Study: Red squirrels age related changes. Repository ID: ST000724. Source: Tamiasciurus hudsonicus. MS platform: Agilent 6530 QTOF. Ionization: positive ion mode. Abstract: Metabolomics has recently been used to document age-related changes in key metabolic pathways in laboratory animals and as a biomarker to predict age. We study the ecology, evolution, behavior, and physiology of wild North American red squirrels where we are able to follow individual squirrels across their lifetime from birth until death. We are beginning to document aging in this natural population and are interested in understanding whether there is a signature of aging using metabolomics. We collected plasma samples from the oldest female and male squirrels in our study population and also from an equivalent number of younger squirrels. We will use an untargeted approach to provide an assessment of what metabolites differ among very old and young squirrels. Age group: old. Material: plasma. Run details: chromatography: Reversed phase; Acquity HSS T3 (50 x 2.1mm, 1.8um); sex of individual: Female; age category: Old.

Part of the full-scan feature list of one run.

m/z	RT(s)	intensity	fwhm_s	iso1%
936.735	1554	8.5e3	22	66
820.618	1554	7.1e3	10	61
831.684	1554	3.1e3	5	-
842.603	1554	2.9e3	13	-
798.628	1555	8.4e3	11	54
782.589	1555	4.0e3	11	-
778.577	1555	3.0e3	9	-
905.758	1555	1.2e4	39	61
142.990	1555	5.5e3	225	-
760.610	1555	5.0e3	8	-
147.954	1555	2.9e3	68	-
795.631	1556	1.7e4	5	-
159.983	1556	6.2e3	212	-
818.625	1556	5.1e3	11	-
935.732	1556	1.2e4	22	-
155.003	1556	3.9e3	194	-
406.305	1556	3.4e3	6	55
817.644	1557	6.4e3	21	-
610.541	1557	5.4e3	5	50
575.504	1557	5.8e3	5	44
826.631	1558	1.0e4	17	62
849.672	1558	6.9e3	11	65
848.624	1559	8.8e3	13	-
715.529	1559	3.0e3	5	43
849.659	1559	5.8e3	3	-
955.558	1559	2.8e3	15	-
426.794	1560	1.2e4	14	54
967.721	1560	8.7e3	10	67
894.573	1560	5.9e3	15	-
506.364	1560	3.2e3	11	-
896.575	1561	3.4e3	16	-
776.609	1562	5.7e3	8	55
438.794	1562	3.4e3	7	55
906.549	1562	2.8e3	13	77
953.738	1563	2.8e3	3	65
800.661	1564	6.1e3	7	-
821.632	1565	5.8e3	14	-
823.638	1566	4.1e3	12	-
735.556	1566	2.9e3	10	-
773.627	1566	2.9e3	3	-
824.619	1566	8.4e3	8	58
895.578	1566	3.6e3	17	-
647.326	1567	6.3e3	8	46
904.596	1567	3.1e3	13	-
910.552	1567	2.8e3	8	-
822.637	1567	6.8e3	14	-
844.630	1567	3.2e3	5	-
837.106	1568	3.9e3	6	-
844.618	1568	3.0e3	8	-
806.641	1568	7.2e3	6	61
186.982	1569	1.5e4	226	-
727.564	1569	6.0e3	17	52
780.584	1569	4.6e3	12	55
820.620	1570	8.6e3	11	-
140.995	1571	1.3e4	226	-
849.693	1571	6.7e3	26	66
616.565	1571	1.5e4	6	42
864.648	1571	5.9e3	9	64
799.654	1572	1.8e4	10	-
594.583	1572	1.1e4	5	45
619.531	1572	9.8e3	6	45
576.572	1572	6.7e3	5	46
777.596	1572	5.0e3	6	-
947.710	1572	3.4e3	34	66
931.758	1572	3.1e3	6	-
339.288	1572	2.9e3	5	-
756.592	1572	1.1e4	6	55
664.590	1572	1.1e4	7	48
778.586	1572	5.3e3	6	54
699.485	1572	3.9e3	6	58
826.642	1572	3.3e3	4	-
759.575	1572	3.2e3	35	-
951.731	1573	7.6e3	15	64
329.243	1573	6.6e3	6	47
650.571	1573	4.3e3	7	-
714.457	1573	4.1e3	7	-
675.453	1573	3.2e3	6	44
657.490	1573	3.2e3	7	48
691.531	1574	1.1e4	6	49
569.371	1574	8.6e3	6	36
771.594	1574	4.2e3	8	-
811.622	1574	4.2e3	14	-
758.573	1574	4.2e3	37	-
772.617	1574	8.9e3	12	48
787.624	1574	6.0e3	12	-
823.651	1574	3.3e3	16	-
719.560	1575	9.0e3	20	50
770.602	1575	5.3e3	8	-
138.972	1575	4.0e3	194	-
791.559	1575	3.1e3	9	63
821.646	1575	4.8e3	5	-
653.480	1576	1.3e4	5	42
893.724	1576	7.9e3	39	-
851.707	1576	7.9e3	38	-
730.577	1576	6.6e3	7	59
825.629	1576	4.8e3	4	-
813.675	1576	4.4e3	4	-
832.646	1577	3.2e3	5	66
752.564	1577	2.8e3	8	61
863.638	1577	2.8e3	14	-
735.555	1578	3.6e3	13	55
840.649	1578	1.1e4	13	60
852.704	1579	4.7e3	37	-
880.743	1579	4.6e3	42	-
733.548	1579	3.7e3	18	-
205.988	1579	3.4e3	107	-
305.020	1579	2.9e3	46	-
145.955	1579	1.7e4	226	-
853.721	1579	6.9e3	38	55
927.742	1580	9.4e3	61	-
949.720	1580	4.0e3	35	-
135.927	1580	3.4e3	225	-
139.981	1580	2.8e3	22	-
670.563	1580	1.1e4	15	-
787.631	1581	6.2e3	6	-
671.574	1581	1.8e4	15	46
637.489	1581	1.2e4	4	41
779.612	1581	3.5e3	6	75
696.579	1582	1.1e4	14	30
182.970	1582	6.3e3	88	-
928.747	1582	6.3e3	34	-
689.573	1582	3.6e3	12	-
214.988	1582	3.0e3	112	-
690.608	1582	2.9e3	15	-
819.689	1582	2.8e3	6	-
99.969	1583	1.6e4	226	-
879.738	1583	8.3e3	87	-
784.586	1583	3.3e3	22	-
629.519	1583	2.9e3	8	41
717.553	1584	3.7e3	49	-
758.577	1584	2.9e3	7	-
891.725	1584	2.8e3	19	-
878.727	1585	5.8e3	30	-
101.965	1585	6.1e3	226	-
931.752	1585	3.9e3	14	-
705.575	1586	3.0e3	12	-
808.589	1588	3.5e3	26	-
796.622	1589	1.9e4	4	57
824.650	1589	5.5e3	12	70
867.618	1589	4.0e3	6	-
846.637	1589	3.6e3	6	77
605.313	1589	3.4e3	8	46
868.610	1589	3.0e3	4	-
796.619	1590	1.8e4	7	59
882.589	1590	7.6e3	7	67
715.551	1590	2.7e3	8	-
413.311	1590	1.4e4	8	51
862.628	1590	4.3e3	13	66
591.497	1590	3.8e3	7	47
732.590	1591	1.2e4	7	56
754.572	1591	4.9e3	7	48
910.554	1591	3.7e3	25	52
737.570	1591	3.4e3	17	-
782.593	1591	3.0e3	9	60
909.551	1592	6.1e3	44	-
970.743	1592	3.0e3	13	-
851.691	1593	3.6e3	14	-
931.757	1593	3.2e3	9	-
969.735	1594	3.6e3	40	-
897.752	1594	3.6e3	3	-
497.281	1594	3.3e3	33	42
910.568	1594	3.6e3	10	-
812.617	1596	1.6e4	7	-
426.319	1598	1.0e4	7	53
691.532	1598	8.5e3	8	47
909.576	1598	7.0e3	7	-
908.608	1599	6.1e3	3	-
898.729	1599	3.0e3	4	-
721.575	1599	1.3e4	14	-
937.740	1600	2.8e3	6	-
852.684	1600	4.1e3	13	-
605.477	1600	2.8e3	7	-
733.545	1602	9.1e3	11	55
887.682	1602	2.9e3	3	84
922.783	1602	7.6e3	53	-
475.311	1603	2.9e3	34	-
928.750	1603	5.2e3	33	-
662.606	1604	5.1e3	5	56
750.555	1604	5.0e3	13	-
828.655	1604	6.8e3	8	61
866.686	1604	3.6e3	3	-
893.729	1605	6.7e3	35	-
640.620	1605	5.4e3	4	-
820.661	1605	3.9e3	9	55
737.568	1605	2.8e3	8	65
911.752	1605	2.7e3	4	65
749.552	1606	8.9e3	13	-
612.557	1606	5.2e3	6	48
887.707	1606	3.6e3	10	76
906.771	1606	3.3e3	5	-
577.520	1607	9.2e3	6	41
174.958	1608	8.1e3	193	-
841.655	1608	4.1e3	9	-
681.518	1608	2.8e3	6	50
971.771	1608	3.6e3	20	-
599.505	1609	3.2e3	54	-
911.765	1609	2.9e3	3	-
840.652	1609	7.3e3	9	-
947.707	1610	3.7e3	31	-
825.646	1610	3.4e3	17	47
824.655	1610	5.6e3	8	-
838.638	1610	5.3e3	13	65
697.581	1610	2.9e3	41	36
923.772	1611	7.1e3	58	-
182.971	1611	5.9e3	100	-
970.774	1611	4.6e3	20	-
630.580	1611	3.3e3	8	47
896.763	1611	7.3e3	52	-
880.740	1611	3.6e3	85	-
910.553	1612	4.3e3	68	-
759.575	1613	3.0e3	15	-
722.577	1614	6.6e3	8	38
836.668	1614	3.5e3	8	49
98.962	1615	3.3e3	209	-
920.745	1616	6.0e3	41	-
916.707	1616	2.9e3	13	-
800.654	1617	9.7e3	10	-
802.669	1617	3.2e3	13	-
924.785	1617	5.2e3	147	-
919.738	1618	8.7e3	41	-
758.595	1618	4.1e3	9	72
887.702	1618	3.7e3	12	-
897.757	1619	6.3e3	41	-
840.696	1619	3.5e3	9	48
833.707	1619	2.8e3	7	-
839.696	1620	6.2e3	7	-
921.741	1621	3.2e3	43	-
726.640	1621	4.2e3	19	-
811.629	1621	2.8e3	8	-
909.549	1622	6.7e3	76	-
789.683	1623	9.9e3	8	51
851.701	1623	2.9e3	44	-
850.680	1623	2.9e3	16	-
719.559	1623	3.3e3	18	-
601.343	1624	3.8e3	6	42
305.019	1624	3.2e3	44	-
330.251	1625	5.3e3	6	36
621.549	1625	2.9e3	6	48
763.180	1625	2.8e3	7	73
705.566	1625	5.9e3	7	-
339.290	1625	5.6e3	7	28
787.625	1625	3.5e3	24	-
621.544	1625	3.0e3	7	46
701.505	1625	3.0e3	5	64
788.629	1625	3.0e3	29	-
652.590	1625	3.0e3	7	-
638.573	1626	1.7e4	6	44
608.998	1626	2.8e3	109	-
666.607	1626	8.3e3	8	-
627.537	1626	5.3e3	104	-
883.755	1626	2.9e3	16	-
716.479	1626	2.9e3	3	-
930.773	1627	6.3e3	4	-
693.544	1627	6.1e3	8	51
866.714	1627	3.7e3	19	-
925.759	1627	3.7e3	33	-
667.535	1628	1.7e4	4	46
892.744	1628	2.9e3	32	-
721.574	1628	8.4e3	8	53
874.712	1629	4.0e3	41	-
887.712	1630	4.0e3	27	-
420.320	1630	7.0e3	8	53
896.609	1630	3.2e3	4	-
158.012	1630	2.8e3	102	-
815.694	1633	4.0e3	9	-
891.739	1635	4.3e3	72	-
926.771	1635	3.2e3	18	-
787.616	1636	3.1e3	19	-
928.768	1636	3.0e3	8	-
877.727	1637	1.6e4	75	-
873.704	1637	6.7e3	40	-
888.701	1639	3.2e3	11	-
827.694	1639	6.6e3	9	58
933.724	1639	6.1e3	38	62
866.684	1640	1.1e4	7	-
867.719	1640	8.6e3	13	-
885.559	1640	2.9e3	5	-
878.730	1640	9.4e3	73	-
711.572	1641	3.7e3	23	-
176.953	1642	5.3e3	192	-
719.559	1642	2.8e3	25	-
875.712	1643	1.4e4	83	-
927.766	1644	3.5e3	7	-
934.733	1644	4.1e3	14	-
950.738	1645	3.6e3	17	-
876.721	1646	9.0e3	83	-
926.785	1646	4.9e3	11	-
865.723	1646	7.1e3	49	-
143.031	1646	3.9e3	225	-
595.470	1646	3.7e3	33	-
864.649	1647	5.4e3	9	-
931.790	1647	4.4e3	34	-
887.709	1647	2.8e3	6	-
927.781	1647	3.8e3	5	-
834.678	1648	6.8e3	8	58
185.111	1648	2.8e3	8	-
676.622	1648	3.5e3	9	54
947.714	1649	3.6e3	59	-
827.675	1649	3.0e3	4	-
205.988	1650	3.0e3	93	-
892.713	1651	3.4e3	13	-
657.510	1651	2.9e3	7	45
893.727	1651	3.7e3	31	-
573.430	1652	4.6e3	7	39
687.570	1653	1.3e4	20	54
670.554	1654	9.0e3	9	-
717.549	1654	5.1e3	26	58
718.552	1654	3.1e3	6	-
133.930	1654	4.7e3	193	-
622.614	1655	1.5e4	7	45
695.691	1655	3.3e3	7	55
870.744	1656	3.2e3	32	-
604.601	1657	9.3e3	8	49
911.736	1658	1.3e4	48	-
868.711	1658	7.0e3	5	-
951.737	1658	4.6e3	46	-
917.736	1658	2.8e3	3	-
912.756	1659	7.9e3	44	43
827.683	1659	3.2e3	19	61
869.707	1659	4.1e3	10	-
915.712	1661	7.9e3	41	-
950.738	1661	4.5e3	53	-
759.563	1661	3.8e3	23	-
917.736	1664	3.2e3	13	-
910.771	1665	4.6e3	22	-
787.614	1665	3.7e3	20	66
975.741	1666	3.6e3	65	76
955.770	1667	3.9e3	20	60
824.680	1667	3.3e3	29	-
867.738	1668	7.3e3	65	-
630.619	1668	3.2e3	5	50
648.630	1668	5.3e3	8	57
670.598	1669	1.0e4	8	-
916.722	1669	5.4e3	28	-
803.694	1669	3.8e3	8	54
823.678	1671	5.8e3	36	-
885.668	1671	4.3e3	16	-
167.068	1672	2.9e3	106	-
683.526	1673	9.4e3	6	50
901.764	1675	5.7e3	14	-
158.997	1677	2.9e3	5	-
427.327	1679	8.6e3	9	53
910.614	1679	4.1e3	4	-
895.692	1679	3.4e3	4	68
916.726	1680	4.1e3	8	66
818.706	1680	3.7e3	13	-
955.771	1681	5.0e3	46	58
608.999	1681	3.2e3	83	-
912.780	1681	6.1e3	6	73
158.999	1683	2.8e3	61	-
931.784	1684	4.6e3	9	-
733.573	1685	4.7e3	14	51
954.773	1685	4.1e3	140	-
716.532	1686	4.2e3	15	-
818.681	1687	3.0e3	10	-
885.678	1687	5.7e3	15	-
912.796	1687	5.1e3	44	-
715.530	1688	7.9e3	14	-
74.097	1690	4.3e3	141	-
141.959	1690	1.3e4	226	-
880.721	1691	3.4e3	11	-
915.735	1691	3.0e3	4	-
899.780	1692	1.9e4	71	-
687.571	1693	1.8e4	20	50
881.758	1693	1.4e4	102	62
919.734	1693	7.7e3	81	-
885.683	1693	6.4e3	31	-
624.631	1694	3.4e3	8	52
696.595	1697	3.7e3	24	-
724.626	1697	2.8e3	24	-
953.759	1697	6.6e3	140	-
633.509	1698	6.8e3	8	48
856.702	1698	6.6e3	9	57
751.586	1699	3.2e3	10	-
697.594	1699	3.0e3	57	-
886.685	1701	4.1e3	53	-
690.636	1702	3.4e3	10	53
935.736	1702	7.8e3	55	-
668.656	1702	5.5e3	8	52
936.740	1704	5.1e3	53	-
930.780	1705	1.1e4	127	-
733.570	1706	3.8e3	12	61
645.545	1707	1.5e4	8	43
658.614	1709	1.5e4	8	46
618.621	1710	8.6e3	8	46
636.631	1710	1.4e4	8	54
845.683	1713	2.8e3	13	35
844.682	1715	4.2e3	13	-
717.549	1716	3.1e3	13	-
931.770	1718	6.5e3	82	-
926.807	1718	1.2e4	65	-
697.588	1719	2.9e3	6	-
937.747	1721	9.5e3	49	64
932.772	1721	3.3e3	56	-
963.721	1722	2.9e3	70	-
305.020	1722	3.3e3	72	-
735.590	1723	6.3e3	15	52
167.011	1724	7.0e3	195	-
167.068	1724	3.2e3	50	-
817.713	1725	4.1e3	12	52
